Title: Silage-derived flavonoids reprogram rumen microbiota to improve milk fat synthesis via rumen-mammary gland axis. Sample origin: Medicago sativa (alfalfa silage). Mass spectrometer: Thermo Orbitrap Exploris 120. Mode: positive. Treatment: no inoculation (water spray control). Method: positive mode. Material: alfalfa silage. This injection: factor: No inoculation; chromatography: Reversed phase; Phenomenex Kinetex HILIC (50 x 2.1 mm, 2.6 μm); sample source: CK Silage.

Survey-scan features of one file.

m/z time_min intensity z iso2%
674.5556 4.13 8.6e6 1 12
672.5403 4.13 7.0e6 1 -
323.2204 4.13 6.2e6 1 -
656.5451 4.13 4.0e6 1 -
325.2361 4.13 3.9e6 - -
285.2419 4.13 3.6e6 1 -
201.1481 4.13 2.8e6 - -
312.2895 4.13 2.4e6 - -
358.2347 4.13 1.8e6 - -
303.2526 4.13 1.6e6 - -
353.2092 4.13 1.5e6 - -
315.2527 4.13 8.1e6 - -
415.2112 4.13 6.8e6 1 -
432.2377 4.13 4.3e6 1 -
437.1929 4.13 3.6e6 1 -
329.1721 4.13 3.1e6 - -
213.1482 4.13 3.1e6 - -
267.1950 4.13 2.9e6 - -
289.2156 4.13 2.3e6 - -
730.4879 4.13 2.1e6 1 -
732.5035 4.13 1.7e6 - -
398.3620 4.13 1.3e6 - -
453.1670 4.14 1.6e6 - -
388.3053 4.14 1.6e6 - -
263.2366 4.15 3.7e6 - -
354.3360 4.15 2.3e6 - -
330.3001 4.15 2.1e6 - -
281.2107 4.15 9.2e6 1 -
517.3860 4.15 7.4e6 1 -
319.1875 4.15 6.3e6 1 -
281.2472 4.15 4.2e6 1 -
279.1949 4.15 3.7e6 1 -
297.2055 4.15 3.4e6 - -
317.2696 4.15 3.2e6 - -
299.2576 4.15 2.1e6 - -
564.3382 4.15 1.3e6 - -
346.2577 4.16 2.6e6 - -
689.4591 4.16 1.8e6 - -
673.3912 4.16 1.4e6 - -
345.2033 4.17 5.8e6 1 -
321.2054 4.17 3.5e6 - -
331.2476 4.17 3.3e6 - -
343.1879 4.17 2.2e6 - -
446.3110 4.17 1.4e6 - -
305.2107 4.17 9.9e6 1 -
335.2565 4.17 3.5e6 - -
360.2508 4.17 3.4e6 - -
610.5037 4.17 2.5e6 1 -
432.3307 4.17 1.5e6 - -
103.0944 4.17 1.3e6 - -
414.2845 4.17 1.3e6 - -
320.2579 4.18 7.6e6 1 -
217.1584 4.18 5.1e6 1 -
432.2960 4.18 4.4e6 1 -
237.1845 4.18 4.3e6 1 96
172.1693 4.18 4.3e6 - -
310.2369 4.18 3.1e6 1 -
199.1479 4.18 2.6e6 - -
451.2665 4.18 2.4e6 - -
207.1740 4.18 2.3e6 - -
189.1635 4.18 2.3e6 - -
1029.5256 4.18 2.3e6 1 -
201.1635 4.18 1.9e6 - -
400.2692 4.18 1.9e6 - -
440.3002 4.18 1.7e6 - -
299.0550 4.18 1.7e6 - -
203.1428 4.18 1.4e6 - -
253.1795 4.18 7.7e6 1 -
265.2159 4.18 3.1e6 - -
473.3615 4.18 3.0e6 1 -
219.1740 4.18 2.9e6 - -
442.3157 4.18 2.3e6 - -
363.1773 4.18 2.1e6 - -
209.1533 4.18 1.9e6 - -
207.1376 4.18 1.8e6 - -
267.1563 4.18 1.6e6 - -
580.3632 4.18 1.5e6 - -
173.1321 4.18 1.4e6 - -
428.2998 4.18 1.3e6 - -
354.2632 4.19 8.5e6 1 -
356.2790 4.19 5.5e6 1 -
645.4320 4.19 4.9e6 1 13
455.3517 4.19 2.5e6 1 -
955.4882 4.19 2.1e6 1 -
462.4147 4.19 1.9e6 - -
687.3711 4.19 1.7e6 - -
239.1639 4.19 1.7e6 - -
241.1946 4.19 1.3e6 - -
375.2137 4.20 8.4e6 1 -
351.1928 4.20 7.3e6 1 -
408.2738 4.20 5.5e6 1 -
675.4072 4.20 4.9e6 1 -
259.2051 4.20 4.5e6 1 -
670.4520 4.20 3.9e6 1 -
352.2468 4.20 1.8e6 - -
503.3363 4.20 1.6e6 - -
288.2531 4.20 3.0e6 - -
369.2615 4.20 2.3e6 - -
199.1325 4.20 2.2e6 - -
342.2725 4.20 2.1e6 - -
181.1220 4.21 6.6e6 1 -
605.4405 4.21 2.7e6 1 -
472.2913 4.21 2.4e6 1 -
941.5104 4.21 1.9e6 1 -
253.1618 4.22 1.6e6 - -
659.4126 4.22 1.4e6 1 -
441.3724 4.22 9.0e6 1 -
423.3617 4.22 6.1e6 - -
617.4031 4.22 5.2e6 1 -
635.4144 4.22 5.0e6 1 -
599.3923 4.22 4.2e6 - -
370.2581 4.22 4.0e6 1 -
935.4961 4.22 3.1e6 1 -
398.2899 4.22 1.7e6 - -
469.3312 4.22 1.6e6 - -
474.3064 4.22 1.6e6 - -
402.2849 4.22 1.4e6 - -
809.4310 4.22 1.4e6 - -
439.3566 4.23 8.6e6 1 -
277.1794 4.23 7.6e6 - -
344.2426 4.23 4.1e6 - -
279.1563 4.23 3.8e6 1 -
781.4724 4.23 3.7e6 1 17
365.1721 4.23 2.7e6 - -
257.1746 4.23 2.4e6 - -
407.2400 4.23 2.3e6 - -
421.3461 4.23 2.1e6 1 -
685.3550 4.23 1.9e6 1 -
645.3631 4.23 1.5e6 1 -
913.5144 4.23 1.5e6 1 -
663.3733 4.23 1.5e6 1 -
177.1270 4.23 1.3e6 - -
457.3671 4.23 8.7e6 1 -
347.2552 4.23 4.3e6 1 -
327.2163 4.23 2.9e6 1 -
641.4013 4.23 1.7e6 - -
412.3050 4.23 1.4e6 - -
372.2739 4.24 6.9e6 1 -
393.2036 4.24 1.9e6 - -
641.2603 4.24 1.5e6 - -
85.0758 4.25 1.0e7 - -
347.1614 4.25 3.6e6 1 -
397.2347 4.25 3.2e6 1 -
76.0391 4.25 2.5e6 - -
639.3861 4.25 2.2e6 1 -
515.3707 4.25 1.9e6 1 -
99.0550 4.25 1.8e6 - -
223.1325 4.25 1.7e6 - -
444.2960 4.25 1.5e6 - -
376.3052 4.25 9.8e6 1 -
241.1794 4.25 8.5e6 1 -
323.2212 4.25 8.4e6 1 -
349.2348 4.25 5.9e6 - -
273.1845 4.25 5.4e6 1 -
351.2519 4.25 5.4e6 1 -
251.2001 4.25 5.3e6 1 -
444.4043 4.25 5.0e6 1 -
286.3100 4.25 4.4e6 1 -
345.2033 4.25 4.2e6 1 -
103.0863 4.25 3.4e6 - -
402.3209 4.25 3.4e6 1 -
289.2521 4.25 2.8e6 1 -
342.2620 4.25 2.8e6 1 -
391.2451 4.25 2.7e6 - -
201.1482 4.25 2.6e6 - -
373.1982 4.25 2.4e6 - -
284.3307 4.25 2.3e6 - -
389.2295 4.25 2.0e6 - -
600.3958 4.25 1.8e6 - -
424.3651 4.25 1.7e6 - -
966.5103 4.26 6.4e6 1 9
797.4673 4.26 5.8e6 1 15
104.8372 4.26 2.2e6 - -
329.2681 4.26 1.9e6 - -
332.2208 4.26 1.7e6 - -
269.2108 4.26 2.9e6 - -
265.1776 4.26 1.8e6 - -
225.1845 4.27 2.5e6 - -
243.1950 4.27 2.5e6 - -
327.2526 4.28 3.4e6 - -
416.3003 4.28 2.7e6 1 -
253.2157 4.28 2.7e6 - -
179.1426 4.28 2.6e6 - -
235.2052 4.28 2.2e6 - -
353.2085 4.28 2.0e6 - -
244.2267 4.28 1.4e6 - -
360.3103 4.28 1.8e6 - -
355.2243 4.28 1.8e6 - -
404.2637 4.28 1.7e6 - -
217.1946 4.28 1.3e6 - -
267.1563 4.29 3.9e6 - -
245.1744 4.29 3.3e6 - -
245.2259 4.29 3.1e6 1 -
357.2632 4.29 2.8e6 - -
301.2157 4.29 2.5e6 1 -
293.2834 4.29 2.3e6 - -
203.1790 4.29 1.5e6 - -
407.3264 4.29 3.1e6 1 -
277.1794 4.30 9.3e6 1 -
360.2504 4.30 6.7e6 1 -
